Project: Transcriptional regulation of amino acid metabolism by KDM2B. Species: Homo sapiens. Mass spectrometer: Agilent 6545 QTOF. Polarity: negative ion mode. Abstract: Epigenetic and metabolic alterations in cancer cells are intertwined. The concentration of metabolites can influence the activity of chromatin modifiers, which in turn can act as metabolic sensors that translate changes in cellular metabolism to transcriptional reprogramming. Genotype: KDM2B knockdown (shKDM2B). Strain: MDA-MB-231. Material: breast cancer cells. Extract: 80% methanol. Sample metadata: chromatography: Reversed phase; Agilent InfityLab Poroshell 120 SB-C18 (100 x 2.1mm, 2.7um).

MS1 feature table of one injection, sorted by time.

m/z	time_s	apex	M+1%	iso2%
514.9623	87	4.7e4	-	-
250.9284	88	2.8e5	-	-
201.0010	88	2.5e5	-	-
457.0501	88	2.5e5	-	-
310.9317	88	1.9e5	-	-
346.9766	88	1.4e5	-	-
235.0263	88	1.3e5	-	-
613.9299	88	1.3e5	-	-
501.9739	88	1.2e5	-	-
308.8872	88	1.0e5	-	-
306.8905	88	9.4e4	-	-
368.8902	88	9.2e4	-	-
332.9134	88	9.2e4	-	-
216.0190	88	8.6e4	-	-
126.0183	88	7.1e4	-	-
772.0415	88	7.0e4	-	-
344.0146	88	6.7e4	-	-
312.9289	88	5.4e4	-	-
705.9564	88	5.2e4	-	-
531.9865	88	4.6e4	-	-
463.9993	88	2.9e5	10	-
421.0065	88	2.6e5	-	-
144.0288	88	1.9e5	-	-
391.0156	88	1.9e5	-	-
346.0210	88	1.5e5	-	-
438.9465	88	1.3e5	-	-
581.9163	88	1.3e5	-	-
302.0493	88	1.2e5	-	-
297.0703	88	8.6e4	-	-
583.9583	88	5.5e4	-	-
359.0050	88	5.0e4	-	-
350.9496	88	4.7e4	-	-
625.9469	89	2.5e5	-	-
521.9586	89	2.1e5	-	-
647.9289	89	1.7e5	-	-
258.0052	89	1.2e5	-	-
162.0220	89	1.0e5	-	-
440.9421	89	8.9e4	-	-
169.9980	89	8.8e4	-	-
609.9093	89	8.5e4	-	-
329.9144	89	7.8e4	-	-
305.9354	89	7.7e4	-	-
496.9038	89	6.1e4	-	-
307.9320	89	6.1e4	-	-
224.9124	89	5.6e4	-	-
639.8733	89	4.4e4	-	-
116.0339	90	3.7e5	-	-
585.9285	90	3.5e5	-	-
206.0009	90	2.8e5	-	-
269.9588	90	2.6e5	-	-
249.9736	90	2.3e5	-	-
261.9632	90	2.0e5	-	-
266.0049	90	1.9e5	-	-
220.8705	90	1.6e5	-	-
549.9529	90	1.6e5	-	-
309.9770	90	1.5e5	-	-
244.0221	90	1.5e5	-	-
327.9174	90	1.4e5	-	-
214.0324	90	1.3e5	-	-
263.9603	90	1.1e5	-	-
182.0214	90	1.0e5	-	-
271.9556	90	9.0e4	-	-
319.9218	90	8.7e4	-	-
503.9591	90	8.5e4	-	-
211.9992	90	7.6e4	-	-
321.9186	90	7.5e4	-	-
579.9157	90	7.4e4	-	-
387.8722	90	5.2e4	-	-
331.9589	90	5.0e4	-	-
279.9869	90	4.9e4	-	-
385.8762	90	4.6e4	-	-
410.7425	90	4.6e4	-	-
270.8455	90	3.5e5	-	-
208.8443	90	3.1e5	-	-
134.9420	90	3.0e5	-	-
216.9275	90	2.8e5	-	-
189.0332	90	2.6e5	-	-
205.0279	90	2.5e5	-	-
607.9113	90	2.2e5	-	-
330.8016	90	2.0e5	-	-
278.8296	90	1.6e5	-	-
326.7598	90	1.4e5	-	-
276.8320	90	1.2e5	-	-
388.7590	90	1.1e5	-	-
324.7623	90	9.4e4	-	-
155.0450	90	8.8e4	-	-
386.7623	90	8.6e4	-	-
669.9118	90	8.5e4	-	-
236.8654	90	7.4e4	-	-
390.7571	90	7.3e4	-	-
384.7178	90	7.1e4	-	-
262.9875	90	6.6e4	-	-
667.8683	90	6.5e4	-	-
543.9428	90	6.4e4	-	-
284.7745	90	6.4e4	-	-
230.0472	90	5.9e4	-	-
374.9070	90	5.8e4	-	-
404.9993	90	5.6e4	-	-
389.9179	90	5.5e4	-	-
354.8491	90	5.3e4	-	-
314.8353	90	5.2e4	-	-
727.8689	90	5.0e4	-	-
663.0223	90	4.6e4	-	-
210.8416	91	4.0e5	-	-
272.8425	91	3.6e5	-	-
266.8040	91	3.1e5	-	-
587.0300	91	2.8e5	15	-
238.9311	91	2.1e5	-	-
274.8874	91	1.9e5	-	-
222.9150	91	1.8e5	-	-
228.9022	91	1.8e5	-	-
328.8042	91	1.5e5	-	-
288.8588	91	1.3e5	-	-
230.8993	91	1.2e5	-	-
587.9274	91	1.1e5	-	-
119.9455	91	9.9e4	-	-
332.7979	91	9.9e4	-	-
665.8716	91	9.4e4	-	-
289.0580	91	8.8e4	-	-
595.9584	91	8.4e4	-	-
589.0045	91	6.9e4	36	-
296.0435	91	6.1e4	-	-
336.7882	91	5.5e4	-	-
168.8351	91	5.4e4	-	-
346.8173	91	5.2e4	-	-
292.8271	91	5.1e4	-	-
216.0355	91	5.1e4	-	-
364.8778	91	4.9e4	-	-
392.8021	91	4.9e4	-	-
318.8766	91	4.8e4	-	-
294.8243	91	4.7e4	-	-
290.9033	91	4.6e4	-	-
100.0074	91	4.5e4	-	-
359.1683	91	4.4e4	-	-
162.8379	92	2.4e5	-	-
234.8940	92	1.5e5	-	-
286.8612	92	1.2e5	-	-
296.8891	92	1.0e5	-	-
170.8320	92	7.9e4	-	-
316.9475	92	7.3e4	-	-
644.9895	92	6.7e4	-	-
252.0176	92	5.1e4	-	-
506.1570	92	4.9e4	-	-
184.0580	92	4.7e4	-	-
356.8466	92	4.7e4	-	-
242.0777	92	4.6e4	-	-
116.0703	92	4.1e5	-	-
217.1186	92	3.0e5	-	-
160.8407	92	2.1e5	-	-
282.9137	92	1.8e5	-	-
235.0391	92	1.7e5	-	-
194.0579	92	1.6e5	-	-
226.9513	92	1.4e5	-	-
199.0369	92	1.4e5	-	-
256.8764	92	1.3e5	-	-
306.9187	92	1.3e5	-	-
320.0920	92	1.3e5	-	-
460.9537	92	1.1e5	-	-
298.8875	92	8.8e4	-	-
284.9099	92	8.8e4	-	-
497.1028	92	6.8e4	-	-
275.0780	92	6.1e4	-	-
344.9136	92	5.8e4	-	-
340.8713	92	4.9e4	-	-
308.9161	92	4.9e4	-	-
500.9739	92	4.9e4	-	-
342.8684	92	4.4e4	-	-
166.9952	93	3.5e5	-	-
243.0622	93	2.2e5	-	-
264.9730	93	2.1e5	-	-
240.9283	93	9.4e4	-	-
281.0543	93	6.5e4	-	-
370.0541	93	5.9e4	-	-
586.0595	93	5.5e4	-	-
492.0771	94	1.1e5	-	-
514.0593	94	8.8e4	-	-
299.0374	94	7.8e4	-	-
577.8902	94	6.2e4	-	-
536.0424	94	6.2e4	-	-
461.9728	95	4.2e5	-	-
693.1191	95	2.8e5	-	-
463.9707	95	2.7e5	14	-
466.0163	95	2.6e5	15	-
382.0320	95	2.3e5	-	-
472.0011	95	2.1e5	15	35
523.9732	95	1.6e5	-	-
519.9315	95	1.5e5	-	-
98.9543	95	1.5e5	-	-
715.1000	95	1.5e5	-	-
521.9288	95	1.4e5	-	-
228.0636	95	9.9e4	-	-
773.0580	95	7.5e4	-	-
579.8883	95	6.9e4	-	-
88.0025	95	6.7e4	-	-
610.0571	95	6.6e4	-	-
525.9720	95	6.2e4	-	-
875.0350	95	6.2e4	-	-
581.9329	95	5.9e4	-	-
897.0182	95	5.6e4	-	-
853.0524	95	5.4e4	-	-
